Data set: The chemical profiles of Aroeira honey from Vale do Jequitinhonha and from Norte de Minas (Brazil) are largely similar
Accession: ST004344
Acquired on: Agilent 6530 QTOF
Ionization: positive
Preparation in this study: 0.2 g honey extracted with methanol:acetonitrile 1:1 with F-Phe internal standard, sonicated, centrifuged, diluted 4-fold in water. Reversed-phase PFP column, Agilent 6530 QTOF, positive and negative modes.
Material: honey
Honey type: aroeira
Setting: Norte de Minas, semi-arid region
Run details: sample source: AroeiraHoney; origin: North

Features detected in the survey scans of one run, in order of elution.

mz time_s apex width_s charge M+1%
167.894 126 1.6e3 4 - -
265.036 126 1.1e3 5 - -
162.906 126 1.1e3 5 - -
118.993 126 1.1e3 3 - -
166.959 127 4.8e3 7 - -
161.980 127 3.0e3 7 - -
172.873 127 2.8e3 3 - -
104.940 127 1.6e3 3 - -
112.955 127 1.4e3 7 - -
154.907 127 1.1e3 5 - -
194.928 127 1.0e3 4 - -
137.966 127 1.2e3 13 - -
331.321 127 1.1e3 8 - -
167.033 128 1.9e3 6 - -
152.902 128 1.6e3 3 - -
113.965 129 1.8e3 8 - -
104.009 129 1.6e3 7 - -
203.055 129 1.6e3 6 - -
141.002 129 1.5e3 13 - -
122.950 129 1.5e3 11 - -
419.315 129 1.3e3 9 - -
198.933 129 1.2e3 4 - -
141.958 129 1.1e3 10 - -
104.960 129 1.1e3 5 - -
381.145 130 2.9e3 7 1 30
140.956 130 2.3e3 5 - -
118.085 130 1.7e3 4 - -
122.051 130 1.2e3 4 - -
109.943 130 2.2e3 4 - -
118.087 130 1.7e3 6 - -
121.029 131 3.3e3 5 - -
122.096 131 2.4e3 3 - -
274.142 131 1.9e3 5 - -
297.239 131 1.7e3 8 - -
315.157 131 1.4e3 6 - -
152.905 131 1.3e3 3 - -
287.237 131 1.1e3 3 - -
234.153 131 1.1e3 5 - -
302.144 131 4.4e3 4 - -
128.951 131 2.6e3 8 - -
134.893 131 1.4e3 6 - -
127.038 131 1.4e3 4 - -
371.316 131 1.3e3 6 - -
138.963 132 3.3e3 5 - -
241.943 132 1.6e3 6 - -
203.052 132 1.5e3 4 - -
152.982 132 1.3e3 3 - -
100.933 132 1.2e3 6 - -
274.138 132 2.0e3 5 - -
943.991 132 1.2e3 3 - -
130.007 132 1.1e3 9 - -
345.146 133 1.3e3 4 - -
369.277 133 1.5e3 6 - -
266.843 134 3.4e3 3 - -
208.885 134 2.7e3 2 - -
190.911 134 2.6e3 3 - -
358.833 134 2.2e3 3 - -
258.900 134 1.9e3 2 - -
320.869 134 1.6e3 4 - -
426.823 134 1.5e3 2 - -
272.980 134 1.2e3 5 - -
338.846 134 1.1e3 3 - -
500.754 134 1.1e3 2 - -
264.845 135 4.7e3 3 - -
124.923 135 4.2e3 3 - -
336.844 135 3.7e3 3 - -
442.796 135 3.1e3 3 - -
276.872 135 2.7e3 2 - -
448.742 135 1.4e3 2 - -
212.851 135 4.1e3 5 - -
282.817 135 2.3e3 3 - -
516.727 135 1.6e3 3 - -
214.849 135 1.3e3 3 - -
116.892 135 1.2e3 4 - -
328.814 135 1.1e3 4 - -
272.977 136 1.4e3 6 - -
430.243 136 4.7e3 7 - -
409.272 136 3.5e3 7 1 40
457.272 136 2.5e3 7 1 38
202.068 137 2.9e3 2 - -
144.065 138 2.8e3 5 - -
356.083 138 2.4e3 4 - -
175.120 138 1.5e3 4 - -
264.104 138 1.1e3 7 - -
136.931 138 4.4e3 6 - -
176.092 138 4.2e3 4 - -
156.077 138 4.0e3 5 - -
288.109 138 3.9e3 4 - -
131.929 138 2.5e3 3 - -
118.087 138 1.8e3 7 - -
132.067 138 1.3e3 3 - -
174.075 138 1.3e3 3 - -
122.061 138 1.1e3 4 - -
175.116 138 1.0e3 8 - -
480.182 139 3.9e3 10 1 32
256.129 139 3.5e3 5 - -
236.112 139 2.0e3 4 - -
294.119 139 1.9e3 5 - -
189.160 139 1.6e3 4 - -
340.113 139 1.6e3 4 - -
